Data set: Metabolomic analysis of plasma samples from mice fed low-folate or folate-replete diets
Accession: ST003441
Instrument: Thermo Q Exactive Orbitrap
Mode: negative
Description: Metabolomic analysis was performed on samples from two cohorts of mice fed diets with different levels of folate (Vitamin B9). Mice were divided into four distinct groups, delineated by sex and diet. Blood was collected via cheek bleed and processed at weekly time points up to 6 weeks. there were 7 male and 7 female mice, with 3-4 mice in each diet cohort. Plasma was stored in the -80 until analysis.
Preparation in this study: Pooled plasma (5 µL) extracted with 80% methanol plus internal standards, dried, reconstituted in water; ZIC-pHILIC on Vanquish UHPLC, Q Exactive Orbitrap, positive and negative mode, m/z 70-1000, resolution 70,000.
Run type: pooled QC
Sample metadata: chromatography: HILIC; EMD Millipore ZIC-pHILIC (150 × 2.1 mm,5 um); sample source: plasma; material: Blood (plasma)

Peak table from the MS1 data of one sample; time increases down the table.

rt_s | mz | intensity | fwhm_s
408 | 124.995 | 1.0e5 | 14
408 | 222.013 | 8.2e4 | 15
408 | 202.969 | 8.1e4 | 15
408 | 116.929 | 6.5e4 | 106
408 | 71.014 | 6.3e4 | 20
408 | 134.028 | 5.3e4 | 11
408 | 74.025 | 4.6e4 | 15
408 | 312.113 | 3.8e4 | 13
408 | 222.099 | 3.7e4 | 21
408 | 303.766 | 3.6e4 | 50
408 | 97.030 | 3.5e4 | 41
409 | 267.035 | 1.8e5 | 15
409 | 79.957 | 1.6e5 | 9
409 | 289.017 | 7.9e4 | 16
409 | 334.120 | 7.0e4 | 9
409 | 116.036 | 6.7e4 | 21
409 | 203.054 | 6.7e4 | 16
409 | 246.067 | 5.1e4 | 8
409 | 127.040 | 5.1e4 | 51
409 | 309.082 | 4.6e4 | 12
409 | 186.047 | 4.5e4 | 14
409 | 294.102 | 3.6e4 | 16
410 | 291.090 | 4.0e5 | 11
410 | 101.025 | 3.7e5 | 13
410 | 223.009 | 3.2e5 | 15
410 | 290.094 | 9.1e4 | 9
410 | 431.104 | 6.6e4 | 9
410 | 266.039 | 5.2e4 | 18
410 | 445.015 | 4.6e4 | 8
410 | 231.124 | 4.5e4 | 20
410 | 499.185 | 4.5e4 | 6
410 | 349.113 | 4.4e4 | 13
410 | 160.992 | 4.1e4 | 14
410 | 404.980 | 4.0e4 | 13
410 | 353.127 | 3.7e4 | 8
410 | 386.080 | 3.7e4 | 12
411 | 345.013 | 3.4e5 | 14
411 | 367.038 | 2.9e5 | 11
411 | 113.025 | 2.9e5 | 14
411 | 335.116 | 2.5e5 | 11
